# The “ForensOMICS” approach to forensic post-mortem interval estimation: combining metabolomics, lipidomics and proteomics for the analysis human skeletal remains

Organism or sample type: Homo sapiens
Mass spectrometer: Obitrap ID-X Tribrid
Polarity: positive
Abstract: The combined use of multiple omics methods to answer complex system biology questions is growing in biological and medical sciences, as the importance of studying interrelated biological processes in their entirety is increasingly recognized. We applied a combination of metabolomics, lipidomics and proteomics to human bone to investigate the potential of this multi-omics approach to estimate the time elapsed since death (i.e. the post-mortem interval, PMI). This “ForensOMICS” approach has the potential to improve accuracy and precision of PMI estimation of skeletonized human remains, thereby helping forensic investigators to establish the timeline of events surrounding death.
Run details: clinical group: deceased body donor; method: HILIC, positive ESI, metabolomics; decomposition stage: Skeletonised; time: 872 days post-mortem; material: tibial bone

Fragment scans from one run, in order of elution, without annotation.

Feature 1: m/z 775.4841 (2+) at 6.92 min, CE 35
mz | RA
----- | -----
133.0853 | 310
147.3159 | 76
149.5053 | 81
172.0376 | 87
173.4589 | 1000
177.1115 | 153
221.1374 | 127
241.3251 | 106
327.3809 | 115
346.4463 | 102
460.0459 | 132

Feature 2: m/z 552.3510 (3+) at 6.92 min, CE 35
mz | RA
----- | -----
145.8395 | 116
148.5397 | 122
173.4564 | 1000
173.4656 | 324
177.1115 | 247
190.2152 | 116
221.1382 | 125
308.8142 | 125
329.9380 | 134
358.1363 | 133
403.2780 | 121
456.6434 | 128
494.3673 | 136
535.4534 | 293
697.0652 | 130
1179.8668 | 132

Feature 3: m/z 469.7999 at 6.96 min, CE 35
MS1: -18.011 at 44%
mz | RA
----- | -----
70.0650 | 1000
82.0753 | 594
89.0592 | 907
183.1487 | 624
211.1438 | 648
266.8040 | 667
271.9012 | 615
273.9483 | 878
429.2834 | 702
454.4663 | 582

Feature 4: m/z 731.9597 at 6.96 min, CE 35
mz | RA
----- | -----
87.0442 | 325
89.0600 | 1000
119.9319 | 135
133.0865 | 543
133.1574 | 172
138.1478 | 160
177.1124 | 233
283.9330 | 157
345.1694 | 145
477.2728 | 157
620.6812 | 146
720.7522 | 197

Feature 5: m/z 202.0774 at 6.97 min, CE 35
mz | RA
----- | -----
59.0736 | 31
96.9525 | 29
102.0913 | 37
142.0523 | 31
202.0772 | 1000

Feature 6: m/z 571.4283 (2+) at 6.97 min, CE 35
mz | RA
----- | -----
108.7383 | 53
110.3337 | 62
111.7544 | 58
112.4285 | 70
116.6401 | 61
118.6423 | 63
133.0854 | 269
153.9085 | 82
161.1775 | 98
173.4607 | 1000
177.1116 | 192
196.1152 | 104
211.0694 | 94
231.5001 | 87
254.1618 | 94
289.2752 | 103
380.8260 | 146
458.5885 | 115
498.7124 | 114

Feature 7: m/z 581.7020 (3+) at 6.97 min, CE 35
mz | RA
----- | -----
149.1576 | 236
150.7407 | 283
164.9695 | 248
167.8244 | 276
173.4560 | 1000
173.4653 | 549
177.1114 | 549
183.4926 | 258
190.2111 | 294
194.7707 | 259
196.3448 | 242
221.1381 | 457
299.3047 | 313
448.9451 | 312
518.1271 | 385
537.5348 | 461
718.8959 | 283

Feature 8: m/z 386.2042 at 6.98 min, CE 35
mz | RA
----- | -----
87.0441 | 655
131.0812 | 1000
169.8965 | 609
325.3286 | 803

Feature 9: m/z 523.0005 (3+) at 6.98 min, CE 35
mz | RA
----- | -----
133.0853 | 540
145.0822 | 160
149.2566 | 128
157.7475 | 163
163.6966 | 170
170.7969 | 166
173.4556 | 1000
173.4650 | 612
173.7054 | 171
175.0951 | 159
177.1120 | 371
196.9056 | 161
199.1243 | 272
206.2182 | 167
246.4399 | 159
380.6666 | 247
384.2104 | 181
457.0930 | 186
552.9451 | 198
597.9135 | 200
869.5592 | 202
1018.4547 | 194
1045.6982 | 193
1251.9125 | 187
1395.6675 | 207

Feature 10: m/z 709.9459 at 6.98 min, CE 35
mz | RA
----- | -----
83.9664 | 213
87.0442 | 323
89.0599 | 1000
102.0351 | 164
133.0864 | 753
162.1900 | 183
177.1124 | 248
261.2407 | 169
316.2191 | 231
448.2820 | 208
664.4589 | 279

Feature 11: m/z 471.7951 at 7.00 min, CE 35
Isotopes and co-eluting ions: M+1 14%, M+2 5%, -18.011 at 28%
mz | RA
----- | -----
75.0244 | 858
107.8694 | 870
108.8799 | 907
115.1473 | 852
121.0916 | 981
210.2211 | 782
246.2564 | 982
310.1384 | 887
416.4232 | 1000

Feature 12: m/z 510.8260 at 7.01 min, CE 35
mz | RA
----- | -----
87.0747 | 629
89.0594 | 952
91.8878 | 680
133.0854 | 1000
205.0944 | 829
307.9570 | 704

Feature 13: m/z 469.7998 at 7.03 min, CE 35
mz | RA
----- | -----
89.0593 | 917
91.0728 | 861
99.9852 | 877
156.8329 | 859
177.1124 | 791
179.1954 | 722
201.8863 | 1000
317.7962 | 930
352.7314 | 968

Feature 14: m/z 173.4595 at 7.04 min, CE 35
mz | RA
----- | -----
52.3793 | 282
52.7062 | 331
56.7860 | 345
59.4227 | 312
59.4437 | 298
59.5662 | 344
63.6884 | 364
82.9424 | 300
86.5163 | 307
87.7669 | 304
93.4174 | 285
140.1118 | 334
153.3331 | 325
173.4620 | 1000

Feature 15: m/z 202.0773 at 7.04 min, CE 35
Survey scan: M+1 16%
mz | RA
----- | -----
60.9971 | 31
70.0014 | 31
88.8976 | 34
99.0038 | 35
202.0771 | 1000

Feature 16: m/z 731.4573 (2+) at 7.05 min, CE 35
mz | RA
----- | -----
128.5388 | 183
133.0853 | 1000
145.9924 | 233
147.3386 | 384
147.3480 | 318
147.3568 | 633
147.3655 | 444
147.3745 | 354
147.3825 | 259
153.9449 | 261
173.4569 | 628
173.4641 | 323
177.1115 | 550
185.1987 | 288
216.1496 | 263
221.1376 | 641
274.4706 | 278
285.4181 | 305
324.1585 | 368
572.6799 | 400
774.3969 | 328
969.9569 | 344

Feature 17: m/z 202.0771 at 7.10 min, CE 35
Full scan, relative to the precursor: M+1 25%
mz | RA
----- | -----
62.0598 | 39
64.0615 | 57
78.0559 | 31
92.0400 | 35
97.1250 | 31
102.0910 | 54
144.1643 | 36
166.9861 | 29
202.0771 | 1000

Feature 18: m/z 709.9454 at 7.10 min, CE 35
mz | RA
----- | -----
87.0443 | 260
89.0600 | 1000
105.8562 | 128
133.0864 | 432
153.8451 | 136
177.1126 | 292
249.1091 | 138
315.1205 | 150
381.2712 | 138
442.2314 | 138
479.9086 | 150
496.2711 | 235
608.4006 | 228

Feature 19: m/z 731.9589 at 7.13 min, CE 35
mz | RA
----- | -----
87.0442 | 340
89.0600 | 1000
97.0444 | 179
97.8592 | 204
121.9358 | 192
133.0864 | 878
177.1129 | 388
215.1111 | 186
221.1400 | 169
225.0839 | 200
233.1711 | 174
330.7633 | 205
516.1392 | 210

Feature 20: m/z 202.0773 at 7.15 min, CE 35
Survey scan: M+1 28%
mz | RA
----- | -----
93.0571 | 70
121.0883 | 33
126.1541 | 33
202.0771 | 1000

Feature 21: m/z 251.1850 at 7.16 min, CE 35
mz | RA
----- | -----
59.0489 | 1000
98.9838 | 661
176.9465 | 182
242.7478 | 167

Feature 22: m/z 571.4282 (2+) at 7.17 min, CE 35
mz | RA
----- | -----
109.7320 | 269
114.7548 | 287
115.2981 | 261
115.9763 | 246
116.2712 | 280
133.0852 | 1000
135.0253 | 277
138.0628 | 304
147.3365 | 339
147.3447 | 368
147.3548 | 797
147.3648 | 473
147.3737 | 546
147.3839 | 301
156.1017 | 312
161.2844 | 332
173.4555 | 604
173.4627 | 565
177.1111 | 855
196.0305 | 338
197.3363 | 348
198.9315 | 342
241.7866 | 416
290.1413 | 405
718.1404 | 520
927.2774 | 518
996.9689 | 434
1130.1060 | 462

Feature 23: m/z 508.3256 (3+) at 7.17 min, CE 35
mz | RA
----- | -----
133.0855 | 251
139.1493 | 69
147.1910 | 80
163.1617 | 83
170.8481 | 76
173.4607 | 1000
177.1118 | 245
192.6696 | 85
199.1242 | 79
208.2149 | 95
209.2407 | 84
209.6673 | 107
221.1376 | 100
272.2161 | 105
280.6711 | 99
303.2599 | 104
370.9261 | 103
491.4297 | 164
668.6239 | 104
773.4115 | 114
1065.8132 | 104

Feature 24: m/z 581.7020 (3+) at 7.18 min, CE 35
mz | RA
----- | -----
146.1977 | 399
147.2754 | 366
147.3431 | 458
147.3508 | 713
147.3597 | 659
147.3692 | 610
147.3771 | 357
147.3868 | 318
162.3105 | 346
165.0387 | 354
173.4574 | 1000
177.1115 | 800
203.2308 | 384
221.1373 | 468
282.2777 | 532
308.1951 | 402
327.1995 | 527
392.2957 | 446
555.7302 | 432
558.8818 | 502
640.0295 | 411
642.8242 | 445
902.6245 | 500

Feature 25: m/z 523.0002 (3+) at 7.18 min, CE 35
mz | RA
----- | -----
133.0853 | 237
139.2602 | 63
139.5479 | 64
148.7856 | 69
150.7072 | 63
155.7422 | 58
156.1751 | 62
159.1850 | 60
168.5867 | 68
171.8524 | 64
173.4611 | 1000
177.1116 | 113
203.9814 | 82
210.1948 | 82
247.0977 | 71
258.4372 | 80
263.9067 | 75
371.2308 | 87
1246.8634 | 102

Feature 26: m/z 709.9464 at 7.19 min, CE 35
mz | RA
----- | -----
87.0442 | 209
89.0600 | 1000
133.0863 | 528
177.1122 | 175
347.7716 | 213
533.6638 | 210
587.8018 | 208
664.4626 | 335

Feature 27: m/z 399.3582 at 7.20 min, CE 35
mz | RA
----- | -----
70.0647 | 374
84.0804 | 828
86.0961 | 1000
154.9676 | 304
196.2054 | 750
213.2318 | 634
276.9752 | 288
308.0092 | 283
355.6935 | 291
399.3569 | 551

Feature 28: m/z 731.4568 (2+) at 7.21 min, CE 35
mz | RA
----- | -----
125.0766 | 216
133.0853 | 865
148.2130 | 202
154.8762 | 228
173.4559 | 1000
173.4649 | 377
177.1116 | 542
180.1106 | 215
236.0829 | 240
400.1016 | 257
428.8436 | 241
512.4120 | 281
696.5298 | 276

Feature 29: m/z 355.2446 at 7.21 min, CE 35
mz | RA
----- | -----
70.0650 | 939
87.0710 | 879
87.0778 | 894
103.0540 | 921
104.0654 | 1000
127.0865 | 931
196.8170 | 875
224.8835 | 827
312.2875 | 853

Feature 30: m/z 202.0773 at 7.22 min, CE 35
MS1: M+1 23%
mz | RA
----- | -----
62.0598 | 37
64.0173 | 30
102.0909 | 65
152.0823 | 31
193.8301 | 32
196.0327 | 35
202.0771 | 1000
